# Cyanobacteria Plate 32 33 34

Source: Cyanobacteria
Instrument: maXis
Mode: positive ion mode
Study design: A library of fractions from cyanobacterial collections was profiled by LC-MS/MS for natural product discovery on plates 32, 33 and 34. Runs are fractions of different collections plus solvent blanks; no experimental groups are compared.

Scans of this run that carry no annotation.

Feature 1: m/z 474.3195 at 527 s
strong (>30%): 474.3196
medium (5-30%): 140.1072 234.1500
weak (<5%): 113.0582 141.1092 152.1066 153.1063 161.0456 164.1405 206.1536 207.0969 218.1150 235.1489 256.1290 265.2481

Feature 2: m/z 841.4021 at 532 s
strong (>30%): 841.3995
medium (5-30%): 174.0879 189.1144 202.1200 234.0901 244.1306 247.1262 366.2464 368.2040 380.2183 398.2302 399.2344 404.1575 431.2099 432.1960 464.1879 786.4437 821.4243 824.3860 839.6146
weak (<5%): 203.1260 219.0996 220.0781 255.0595 318.1136 402.1669 402.2000 465.1927

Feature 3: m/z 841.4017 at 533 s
strong (>30%): 841.4016
medium (5-30%): 169.1025 188.1069 202.1186 219.0992 287.1596 290.1207 318.1140 366.2404 368.2038 370.1836 380.2164 398.2274 399.2244 400.2025 402.2011 432.1930 433.1964 434.1929 435.1746 464.1968 466.1665 498.1518 821.4080 823.3948 824.3964
weak (<5%): 271.1222 276.1074

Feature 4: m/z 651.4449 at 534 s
strong (>30%): 651.4449
medium (5-30%): 139.0341 145.0994 207.0978 209.0760 211.0588 223.1316 251.1191 263.1248 291.1925 294.1419 295.1468 311.1496 327.2275 335.1432 337.0981 363.1823 376.2284 377.1902 407.2378 503.3019 549.3441 634.4319
weak (<5%): 165.0513 195.1069 239.1279 247.1344 293.1380

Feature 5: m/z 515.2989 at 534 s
strong (>30%): 515.2990
medium (5-30%): 239.2351 257.2485 275.2607 513.3250
weak (<5%): 315.1294 437.2957 499.3515

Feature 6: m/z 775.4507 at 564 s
strong (>30%): 775.4509
medium (5-30%): 174.0855 254.1532 300.1368 360.3271 366.2400 368.1955 400.1653 400.2279 432.1986 433.2106 461.3222 773.4388
weak (<5%): 177.0643 246.0950 322.2045 337.1062 367.2372 368.2536 369.2052 398.2136 434.1945 460.3212

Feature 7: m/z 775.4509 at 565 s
strong (>30%): 775.4501
medium (5-30%): 366.2395 368.2031 432.1994 433.2041
weak (<5%): 148.0717 174.0882 188.1041 207.0855 220.0765 240.1343 246.0912 254.1471 268.1663 287.1367 300.1394 322.2180 336.2332 353.2352 367.2411 369.2046 370.2021 384.1957 399.2146 400.2270 434.2006 459.3257 754.4744

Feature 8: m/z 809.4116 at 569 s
strong (>30%): 809.4131
medium (5-30%): 254.1501 300.1410 366.2397 368.1974 397.1987 398.2154 400.2093 400.2372 402.1715 419.2454 432.1991 433.1964 434.1936 467.1682 468.1582 753.4697 806.6055 807.6066
weak (<5%): 362.2343 369.2049 775.4332 807.3987

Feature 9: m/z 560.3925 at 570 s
strong (>30%): 560.3939
medium (5-30%): 219.1392 326.1878 523.3442 558.3731

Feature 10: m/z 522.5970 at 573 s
strong (>30%): 522.5964
medium (5-30%): 270.3169

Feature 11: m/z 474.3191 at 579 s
strong (>30%): 474.3205
medium (5-30%): 472.4488

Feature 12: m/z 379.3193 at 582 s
strong (>30%): 379.3176
medium (5-30%): 377.3031

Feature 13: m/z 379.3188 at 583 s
strong (>30%): 379.3176
medium (5-30%): 377.2255 377.3053
weak (<5%): 157.1025 374.2187

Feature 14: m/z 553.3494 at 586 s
strong (>30%): 383.2183 553.3500
medium (5-30%): 384.2212 385.2238 550.6212 551.4031
weak (<5%): 157.1005

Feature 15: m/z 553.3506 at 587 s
strong (>30%): 383.2188 553.3511
medium (5-30%): 384.2223
weak (<5%): 173.0563 385.2257

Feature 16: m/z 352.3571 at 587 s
strong (>30%): 352.3559
medium (5-30%): 109.1021 149.1328 282.2810
weak (<5%): 121.0997 171.1384

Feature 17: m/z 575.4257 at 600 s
strong (>30%): 216.1408 234.1299 361.2344 362.2409 387.2522 575.4247
medium (5-30%): 133.1006 217.1455 218.1366 383.3089 388.2563 495.2920

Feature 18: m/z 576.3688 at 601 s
strong (>30%): 361.2349 576.3694
medium (5-30%): 216.1409 362.2383 387.2515
weak (<5%): 117.0689 159.1199 172.0965 188.0513 189.0593 203.1140 217.1436 218.1383 218.1604 249.1075 275.1253 320.1378 359.2170 363.2481 388.2506 516.3666

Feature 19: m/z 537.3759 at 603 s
strong (>30%): 537.3756
weak (<5%): 374.1357 495.2995 496.3063 535.3206

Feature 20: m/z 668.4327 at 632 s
strong (>30%): 668.4304
medium (5-30%): 172.0992 356.2917 500.3112 515.2392 531.2354 552.4032 568.3814 586.3820 591.2563 592.2596 650.4170
weak (<5%): 149.0972 328.2571 329.2642 357.1058 388.2566 389.1315 398.3005 440.3246 471.3083 501.3119 539.3411 559.2316 581.3832 587.3951 651.4299 666.4042

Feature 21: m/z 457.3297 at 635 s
strong (>30%): 457.3293
medium (5-30%): 189.0953 439.3448 455.3175 455.5039

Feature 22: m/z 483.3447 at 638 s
strong (>30%): 480.5125 483.3436
medium (5-30%): 172.0979 254.1008 256.2635 258.2643 441.2938 481.3247 481.5185
weak (<5%): 119.0868 257.2673

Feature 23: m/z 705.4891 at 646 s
strong (>30%): 705.4902
medium (5-30%): 131.0697 165.1134 251.1595 252.1677 349.1994 350.2001 357.2398 367.2139 456.3403 477.3187 478.3195 517.3489 518.3508 686.4424 702.4658 702.5150 703.4390

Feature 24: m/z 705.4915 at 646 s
strong (>30%): 705.4922
medium (5-30%): 133.1007 172.0967 251.1641 265.1364 295.1862 349.1993 459.2995 477.3203 478.3251 517.3476 518.3553 685.4183 702.4687 702.5057 703.4620
weak (<5%): 252.1710 327.2143 467.3694 702.9335

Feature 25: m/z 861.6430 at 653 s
strong (>30%): 861.6406
medium (5-30%): 181.0473 195.0626 205.1209 253.0684 267.0862 282.1399 291.1935 295.1167 349.2328 353.1546 365.2309 368.1788 421.2532 423.2332 433.3267 437.2541 439.3390 447.2686 451.2676 506.3580 521.3423 522.3550 575.4219 629.4759 630.4447 630.4750 858.6864

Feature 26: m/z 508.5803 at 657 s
strong (>30%): 508.5810
medium (5-30%): 506.5660

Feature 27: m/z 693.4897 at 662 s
strong (>30%): 693.4912
medium (5-30%): 141.1247 153.1248 251.1633 393.2644 410.1896 465.3233 469.3511 470.3535 491.3336 492.3339 522.5916 539.3881 691.4663
weak (<5%): 105.0737 227.1731 313.2550 523.4172 690.5413

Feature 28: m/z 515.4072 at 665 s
strong (>30%): 193.1195 237.1095 515.4060
medium (5-30%): 194.1228 238.1127
weak (<5%): 198.1197

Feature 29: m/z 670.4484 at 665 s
strong (>30%): 670.4481
medium (5-30%): 358.3083 543.3678 588.4050 592.2685 668.4645
weak (<5%): 230.1198 231.0999 306.2018 357.2223 407.2773 462.3356 463.3360 467.4785 472.3225 502.3372 503.3203 542.3953 560.2297 572.4025 585.4105 593.2569 598.4098 623.4321 651.4564

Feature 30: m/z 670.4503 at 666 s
strong (>30%): 670.4499
medium (5-30%): 330.2795 351.2607 358.3041 504.3346 519.3653 531.2416 543.3684 583.3994 584.4012 588.3996 589.3998 591.2614 592.2640 652.4229 652.4604 667.4712 667.5077 668.4103
weak (<5%): 271.1322 407.2767 442.3252 501.3318 544.3637 559.2417 571.4030 638.4260 653.4415
